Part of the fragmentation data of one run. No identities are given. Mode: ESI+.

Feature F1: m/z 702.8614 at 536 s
strong (>30%): 226.952 362.928
medium (5-30%): 122.007 122.098 158.963 164.064 256.964 551.513 591.570 661.453 670.438 694.552 699.468 701.013

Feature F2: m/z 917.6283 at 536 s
strong (>30%): 287.084 430.923 507.130 746.482 906.801 915.714 917.620
medium (5-30%): 187.068 216.119 247.131 260.013 339.036 362.927 616.397

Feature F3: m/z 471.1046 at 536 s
strong (>30%): 116.055 172.116
medium (5-30%): 128.136 129.987 173.113 174.106 189.015 225.889 226.940 244.209 280.126 312.303 329.179 455.156

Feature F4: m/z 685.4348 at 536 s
strong (>30%): 685.437
medium (5-30%): 135.012 158.966 207.105 226.953 242.920 265.965 298.296 317.211 465.232 469.953 642.936 682.510 683.411

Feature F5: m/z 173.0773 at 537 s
strong (>30%): 115.051 128.067 131.068 144.077 145.075 147.095 155.060 155.077 156.080 157.094 158.096 159.091 160.099 171.107

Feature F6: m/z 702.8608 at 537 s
strong (>30%): 158.963 226.953
medium (5-30%): 122.099 158.882 233.177 311.301 364.913 451.351 556.006 560.125 604.709 669.961 672.942 699.488

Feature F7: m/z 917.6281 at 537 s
strong (>30%): 158.966 226.952 265.966 307.192 857.612 917.629
medium (5-30%): 222.094 254.143 272.280 292.097 537.933 747.479 789.995 905.474

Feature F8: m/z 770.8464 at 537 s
strong (>30%): 158.964 226.951 362.932
medium (5-30%): 108.082 123.892 129.997 227.951 275.128 294.938 301.218 304.134 447.932 767.996 768.513

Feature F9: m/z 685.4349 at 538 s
strong (>30%): 226.955 685.433
medium (5-30%): 119.092 120.994 139.917 155.068 269.977 276.938 311.299 489.336 556.584 681.832 682.473 683.633

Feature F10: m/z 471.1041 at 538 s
strong (>30%): 116.054 172.118 226.950
medium (5-30%): 128.141 129.991 135.008 138.005 190.040 234.037 286.032 427.279 428.304 469.319 469.394

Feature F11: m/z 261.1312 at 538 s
strong (>30%): 148.121 200.032 235.136 244.110 245.097 245.118 247.120 248.130 249.123
medium (5-30%): 209.112 259.130

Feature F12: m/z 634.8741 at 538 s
strong (>30%): 158.968 172.039 226.950 283.283
medium (5-30%): 130.993 170.944 205.088 222.953 240.965 265.956 378.454 409.158 411.147 421.098

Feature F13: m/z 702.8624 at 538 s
strong (>30%): 158.967 226.952
medium (5-30%): 134.955 178.061 215.176 218.923 228.954 230.936 301.229 312.289 362.930 371.171 430.284 546.382

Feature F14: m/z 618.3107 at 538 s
strong (>30%): 237.105 315.061 317.063 333.071 335.065 521.226
medium (5-30%): 129.993 135.082 171.817 242.964 316.075 523.232 577.348 611.232

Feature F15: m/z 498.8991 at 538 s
strong (>30%): 113.056 140.149 157.181 158.968 172.123 184.893 226.869 226.952 241.984 255.888 287.125 293.183 330.379 496.361

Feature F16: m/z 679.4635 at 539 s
strong (>30%): 226.955 677.468 679.463
medium (5-30%): 114.070 175.955 184.886 269.957 271.155 283.273 362.918 376.269 439.222 463.195 642.412

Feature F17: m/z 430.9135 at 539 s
strong (>30%): 158.964 159.968 222.145 226.952 311.295 312.295 313.295 313.841 429.310
medium (5-30%): 150.065 170.991 290.252 309.275 414.264

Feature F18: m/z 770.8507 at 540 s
strong (>30%): 158.965 226.952
medium (5-30%): 134.998 169.058 178.032 180.136 213.957 226.871 296.946 362.939 431.163 673.923 690.536 768.464

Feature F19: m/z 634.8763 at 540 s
strong (>30%): 158.966 226.951 242.957 283.263
medium (5-30%): 107.970 122.099 160.976 226.895 227.955 253.046 310.322 311.300 338.330 409.147

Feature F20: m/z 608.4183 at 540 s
strong (>30%): 129.986 147.061 149.046 216.922 248.994 265.966 279.117 281.051 285.005 299.065 355.082 537.389 538.420 605.430

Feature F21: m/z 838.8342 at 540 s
strong (>30%): 158.960 226.953 250.894 294.937 362.924 430.917
medium (5-30%): 175.130 230.973 294.851 343.143 379.933 455.193 750.453 834.601

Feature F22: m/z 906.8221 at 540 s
strong (>30%): 158.964 226.953 362.929
medium (5-30%): 159.973 211.206 246.794 309.138 328.933 386.236 418.194 447.915 527.615 546.036 819.576

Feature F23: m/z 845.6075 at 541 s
strong (>30%): 226.952 265.971 845.602
medium (5-30%): 158.966 208.109 261.073 418.303 507.128 561.336 562.342 673.468 674.475 785.594 843.577

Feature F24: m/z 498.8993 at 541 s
strong (>30%): 158.964
medium (5-30%): 98.900 129.988 135.005 204.091 213.015 226.952 239.165 242.985 287.104 302.816 365.118 497.278 497.394

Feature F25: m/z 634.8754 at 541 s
strong (>30%): 158.966 226.953
medium (5-30%): 163.868 228.971 230.939 279.134 298.918 303.100 345.207 366.446 409.973 563.388 631.731 632.572

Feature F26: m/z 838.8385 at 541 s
strong (>30%): 158.966 226.953 362.927
medium (5-30%): 107.966 187.091 226.814 239.018 244.928 311.309 430.909 437.184 469.352 688.012 835.535

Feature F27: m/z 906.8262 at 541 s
strong (>30%): 226.952 362.931
medium (5-30%): 158.964 175.961 198.764 230.199 255.076 275.131 283.258 386.185 391.900 430.920 431.912 904.664

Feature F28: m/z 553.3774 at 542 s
strong (>30%): 550.633 551.408
medium (5-30%): 129.988 144.069 153.093 214.991 257.174 263.194 283.262 296.202 313.176 369.216 506.207 551.362

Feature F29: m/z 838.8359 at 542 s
strong (>30%): 226.952
medium (5-30%): 108.080 158.967 172.904 265.968 280.332 320.868 362.926 430.915 528.995 537.400 588.969 683.992 807.557

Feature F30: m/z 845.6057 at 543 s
strong (>30%): 158.961 226.955 233.081 235.097 279.085 297.100 319.102 371.148 561.343 673.459 674.465 785.587 786.600 845.611

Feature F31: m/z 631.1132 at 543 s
strong (>30%): 108.944 132.070 148.984 226.862 226.952 282.284 442.371 473.387 554.035 591.339 592.361 628.442
medium (5-30%): 362.926 561.466

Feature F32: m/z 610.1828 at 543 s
strong (>30%): 149.041 158.962 226.953 239.099 266.999 281.056 285.011 299.064 344.974 355.073 400.990 606.902
medium (5-30%): 284.110 539.379

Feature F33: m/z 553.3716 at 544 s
strong (>30%): 313.178 369.207 550.631 551.407 551.632
medium (5-30%): 121.100 158.967 162.946 226.950 270.274 325.027 357.151 550.797 551.470

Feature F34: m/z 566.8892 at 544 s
strong (>30%): 158.964 215.128 226.952 564.367
medium (5-30%): 179.980 230.923 261.131 311.296 316.756 369.214 378.219 563.240 564.218 565.359

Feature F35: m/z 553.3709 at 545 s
strong (>30%): 313.187 550.629 551.377 551.415 551.624
medium (5-30%): 232.930 298.349 299.358 303.130 315.178 316.165 427.178 518.827 524.937

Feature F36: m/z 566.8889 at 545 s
strong (>30%): 150.052 160.966 226.952 561.707 564.375
medium (5-30%): 129.990 148.120 157.840 158.965 207.855 252.166 298.357 342.180 443.963

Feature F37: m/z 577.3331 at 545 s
strong (>30%): 240.959 242.958 409.144
medium (5-30%): 161.158 170.935 198.944 222.951 226.950 237.779 241.968 371.160 409.175 411.143 577.328

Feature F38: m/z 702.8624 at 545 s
strong (>30%): 158.965 226.953
medium (5-30%): 103.922 142.815 143.020 222.842 226.898 227.955 250.071 299.048 390.192 565.130 671.515 700.411

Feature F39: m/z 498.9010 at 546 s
strong (>30%): 106.047 120.991 158.964 173.115 226.915 226.949 230.911 300.906 409.065 454.178 483.907 497.184
medium (5-30%): 268.777 370.725

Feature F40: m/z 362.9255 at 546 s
strong (>30%): 103.062 158.964 226.880 236.152 246.109 332.120 335.134 361.165
medium (5-30%): 172.138 226.945 295.093 348.022 360.095

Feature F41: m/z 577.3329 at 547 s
strong (>30%): 240.958
medium (5-30%): 139.879 153.095 168.939 170.938 222.950 225.093 241.965 242.958 409.148 410.148 411.064 411.149 577.336

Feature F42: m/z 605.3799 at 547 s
strong (>30%): 537.394 538.400
medium (5-30%): 129.991 158.957 226.950 265.963 281.058 530.259 535.372 538.337 539.388 541.398 579.630 603.418

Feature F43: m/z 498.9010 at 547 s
strong (>30%): 112.954 158.966 162.939 226.950 497.281
medium (5-30%): 159.115 272.325 429.328 495.570
weak (<5%): 270.934

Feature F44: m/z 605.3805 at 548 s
strong (>30%): 537.396 538.396
medium (5-30%): 130.968 266.995 282.281 331.080 369.211 433.947 509.773 538.323 538.471 539.401 540.396 603.424

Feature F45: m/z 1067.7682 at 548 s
strong (>30%): 553.371 554.372
medium (5-30%): 158.964 313.183 314.183 352.899 441.242 456.820 537.399 540.406 551.404 552.401 555.364 556.358

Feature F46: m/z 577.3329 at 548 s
strong (>30%): 240.961 242.960 411.143 575.412
medium (5-30%): 168.938 170.935 196.952 198.948 222.943 241.968 394.343 409.147 519.045 577.334

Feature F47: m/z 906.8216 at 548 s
strong (>30%): 226.952 430.908
medium (5-30%): 158.962 227.954 229.284 294.941 295.086 296.682 311.288 362.925 363.919 365.109 392.306 524.842

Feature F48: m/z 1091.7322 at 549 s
strong (>30%): 409.148 577.336 579.332 580.333
medium (5-30%): 226.948 240.960 241.970 242.955 397.094 410.153 411.149 412.155 578.334 581.338

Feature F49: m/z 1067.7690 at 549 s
strong (>30%): 553.372 554.370
medium (5-30%): 226.952 227.162 265.979 479.706 537.397 538.400 551.415 555.369 556.377
weak (<5%): 218.832 537.487 552.618

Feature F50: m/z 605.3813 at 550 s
strong (>30%): 537.397 538.400
medium (5-30%): 180.154 538.588 539.244 539.371 539.404 603.424
weak (<5%): 282.275 449.226 536.714 539.390 557.640 581.651

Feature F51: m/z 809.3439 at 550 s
strong (>30%): 158.966 226.949 537.387
medium (5-30%): 155.045 195.959 227.955 265.973 297.293 301.204 320.854 492.877 539.395 646.767 807.554

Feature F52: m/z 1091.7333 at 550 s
strong (>30%): 240.959 409.149 577.336 578.341 579.331
medium (5-30%): 158.963 174.943 242.958 306.901 411.151 505.120 537.387 580.339 581.324

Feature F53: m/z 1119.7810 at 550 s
strong (>30%): 537.396
medium (5-30%): 268.954 330.245 514.783 538.399 539.402 540.409 801.783
weak (<5%): 158.963 390.040 451.295 470.941 538.482 563.880

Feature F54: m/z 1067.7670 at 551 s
strong (>30%): 553.370 554.373
medium (5-30%): 226.953 313.175 313.195 537.403 551.413 555.372 556.383
weak (<5%): 307.087 420.905 531.869 538.404 552.421

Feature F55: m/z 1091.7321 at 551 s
strong (>30%): 409.150 577.335 578.336 579.335
medium (5-30%): 234.159 238.738 240.958 242.956 410.153 411.145 412.167 542.752 580.334 695.135

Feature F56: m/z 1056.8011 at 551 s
strong (>30%): 537.397 538.400 539.398
medium (5-30%): 540.398
weak (<5%): 541.396

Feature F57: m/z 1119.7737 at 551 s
strong (>30%): 537.395 538.397
medium (5-30%): 226.985 265.952 306.882 312.112 336.714 442.912 478.790 537.203 539.391 540.378 580.839 608.409

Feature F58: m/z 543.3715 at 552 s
strong (>30%): 162.937 164.929 180.947 216.974 219.006 222.993 231.992 275.060 329.110 330.109 331.125 403.143 540.406 541.406

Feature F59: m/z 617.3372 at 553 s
strong (>30%): 162.938 222.947 233.005 240.958 242.959 245.012 331.130 411.149 578.346 579.339
medium (5-30%): 164.929 166.967 329.114 409.144

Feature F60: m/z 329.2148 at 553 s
strong (>30%): 134.940 144.938 148.931 162.935 180.948 184.936 194.926 216.981 220.978
medium (5-30%): 138.935 143.933 222.980 236.966 262.036

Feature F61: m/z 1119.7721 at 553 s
strong (>30%): 537.399
medium (5-30%): 198.864 226.949 237.960 441.112 442.375 448.909 537.508 538.222 538.397 539.402 601.545 605.500 608.339

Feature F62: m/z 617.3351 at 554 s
strong (>30%): 180.949 192.961 216.983 219.003 230.996 240.956 242.960 245.014 329.101 409.143 411.148 577.338 578.331 579.334

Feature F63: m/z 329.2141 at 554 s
strong (>30%): 108.918 116.930 118.924 130.999 134.944 158.995 162.936 164.932 180.947 182.941 183.039 194.929 208.980 218.975

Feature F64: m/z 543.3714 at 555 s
strong (>30%): 144.940 148.935 164.931 165.935 181.927 208.983 216.980 218.998 224.968 273.048 275.061 329.111 437.133 540.415

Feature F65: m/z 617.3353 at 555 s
strong (>30%): 148.930 162.935 168.934 182.941 204.963 218.994 240.958 241.954 242.961 330.109 403.138 409.149 577.335 578.330

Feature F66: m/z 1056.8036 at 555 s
strong (>30%): 537.396 538.399 539.397
medium (5-30%): 540.398
weak (<5%): 541.400

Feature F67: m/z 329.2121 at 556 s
strong (>30%): 104.906 116.934 131.981 134.940 140.985 144.935 145.003 158.982 162.935 164.930 179.026 180.947 182.941 217.884

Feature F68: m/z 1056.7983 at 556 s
strong (>30%): 537.395 538.400 539.398
medium (5-30%): 540.398
weak (<5%): 541.397

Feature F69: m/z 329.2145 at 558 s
strong (>30%): 136.938 146.932 162.938 180.946 208.977 218.984 222.993 230.999
medium (5-30%): 148.938 155.000 168.990 169.016 198.985 220.978

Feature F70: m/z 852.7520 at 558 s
strong (>30%): 134.998 143.011 158.957 280.899 294.936 303.294 310.830 329.203 337.103 414.851 415.881 418.861 512.802 537.394

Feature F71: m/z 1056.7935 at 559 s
strong (>30%): 537.394 538.398 539.397
medium (5-30%): 540.398
weak (<5%): 369.209 541.393

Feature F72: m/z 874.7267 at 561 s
strong (>30%): 107.964 229.161 242.997 357.164 368.751 537.402 537.471 538.407 539.401 668.786
medium (5-30%): 209.201 537.305 538.463 849.507

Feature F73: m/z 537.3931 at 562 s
strong (>30%): 537.394
medium (5-30%): 144.957 146.897 199.983 216.984 224.965 234.996 254.822 371.241 389.254 406.783 408.849 412.297 414.276

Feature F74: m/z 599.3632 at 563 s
strong (>30%): 144.962 154.033 162.976 198.973 216.983 217.982 234.996 331.167 384.821 385.175 399.291 403.184 444.811 527.614

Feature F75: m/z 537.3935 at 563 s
strong (>30%): 537.394
medium (5-30%): 146.970 216.990 240.830 250.840 323.831 369.217 382.774 397.785 403.330 420.186 437.787 447.443 454.798

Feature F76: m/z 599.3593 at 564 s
strong (>30%): 144.962 176.889 215.883 216.981 273.118 279.184 337.181 385.174 403.175 418.975 467.956 479.034 540.251 575.790

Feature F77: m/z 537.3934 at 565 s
strong (>30%): 537.396
medium (5-30%): 158.922 198.974 216.988 271.866 311.828 364.874 372.264 373.867 381.281 388.849 397.341 427.755 447.805

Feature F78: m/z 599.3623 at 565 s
strong (>30%): 144.965 162.975 207.047 220.918 235.002 385.176 403.187 404.206 435.716
medium (5-30%): 128.960 204.939 243.171 499.255 500.724

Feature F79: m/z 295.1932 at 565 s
strong (>30%): 139.047 144.959 155.052 162.973 172.899 186.933 190.913 198.999 234.961 240.833 241.148 245.850 270.866 280.169

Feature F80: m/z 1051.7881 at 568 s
strong (>30%): 537.397 538.398
medium (5-30%): 129.055 336.115 361.211 363.928 442.242 490.348 537.332 539.400 540.441 806.614 836.614 991.777

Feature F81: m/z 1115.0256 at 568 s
strong (>30%): 192.020 194.037 195.018 195.038 196.033 655.027 670.707 962.642
medium (5-30%): 193.025 193.119 220.933 273.947 288.924 945.650

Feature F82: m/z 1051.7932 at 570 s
strong (>30%): 537.393 538.401
medium (5-30%): 101.003 122.941 196.084 370.205 520.588 535.479 538.246 539.406 540.363 837.558 895.504 945.840

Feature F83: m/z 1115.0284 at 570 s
strong (>30%): 194.033 196.036
medium (5-30%): 114.095 161.014 174.007 177.026 184.111 192.019 195.036 197.032 198.049 223.958 872.110 925.137

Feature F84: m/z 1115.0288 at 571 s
strong (>30%): 194.035 196.035
medium (5-30%): 100.081 163.982 165.994 176.023 192.015 195.034 196.073 204.017 204.065 224.989 500.362 624.746

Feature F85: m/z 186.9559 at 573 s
strong (>30%): 97.968 100.958 126.972 128.938 128.962 131.958 145.038 146.056 171.084
medium (5-30%): 113.947 114.958 136.038 136.950

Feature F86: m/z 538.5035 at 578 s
strong (>30%): 257.945 288.802 303.311 319.775 351.764 354.783 382.798 390.830 408.821 440.741 442.753 452.772 462.757 464.068

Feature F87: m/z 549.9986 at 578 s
strong (>30%): 115.960 116.966 133.973 193.961 253.163 354.832 367.773 419.835 425.117 440.757 441.999 474.268 479.758 513.668

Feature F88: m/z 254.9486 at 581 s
strong (>30%): 113.966 116.962 130.913 160.916 165.902 167.915 168.915 181.927 183.914 184.970 185.935 198.934 209.099 234.955

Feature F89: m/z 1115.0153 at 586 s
strong (>30%): 194.036 196.031 198.108
medium (5-30%): 192.026 194.125 196.079 202.018 204.023 231.130 240.025 688.007 885.770 940.132 941.457

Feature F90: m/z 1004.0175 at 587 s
strong (>30%): 301.100 451.672 799.598 943.992 945.043
medium (5-30%): 500.110 657.950 721.781 729.496 792.657 855.522 922.960 944.085

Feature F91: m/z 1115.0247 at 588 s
strong (>30%): 192.026 194.037 196.033
medium (5-30%): 150.993 194.062 195.044 218.023 640.757 811.630 821.560 922.658 949.940 986.507 1024.071

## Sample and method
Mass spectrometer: maXis
Method: Bruker maXis qTOF, positive ESI, C18 reversed phase LC-MS/MS
Material: natural product library compound MLS001049035
Run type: standard
Dataset: NIH Natural Products Library
MassIVE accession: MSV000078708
